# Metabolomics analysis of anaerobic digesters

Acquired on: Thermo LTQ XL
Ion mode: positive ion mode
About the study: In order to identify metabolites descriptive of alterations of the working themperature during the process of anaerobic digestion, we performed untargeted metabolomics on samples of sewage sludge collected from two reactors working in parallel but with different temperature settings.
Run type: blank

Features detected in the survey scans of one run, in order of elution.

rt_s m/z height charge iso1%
1471 124.086 1.4e4 - -
1471 114.893 1.3e4 - -
1471 300.202 5.2e3 - -
1473 151.096 9.5e3 - -
1473 247.209 5.7e3 - -
1475 193.143 7.2e3 - -
1476 164.080 7.9e3 - -
1477 81.987 1.5e4 - -
1477 146.094 1.1e4 - -
1477 199.188 7.6e3 - -
1477 196.952 6.6e3 - -
1477 268.097 1.3e4 - -
1477 286.108 7.7e3 - -
1477 268.103 6.8e3 - -
1477 186.828 6.3e3 - -
1477 194.607 5.9e3 - -
1482 60.044 3.8e5 - -
1484 438.378 1.1e4 - -
1484 139.914 8.9e3 - -
1485 79.989 4.0e5 - -
1485 408.368 6.2e3 - -
1485 382.028 5.8e3 - -
1486 199.188 5.3e3 - -
1487 151.096 6.3e3 - -
1488 164.106 2.9e4 - -
1488 124.087 6.3e3 - -
1488 570.456 5.7e3 - -
1488 79.991 5.1e3 - -
1490 60.044 3.3e5 - -
1490 81.988 1.7e4 - -
1490 415.325 7.1e3 - -
1492 123.091 1.4e5 - -
1492 325.073 1.2e4 - -
1493 286.120 8.3e3 - -
1494 104.992 6.2e3 - -
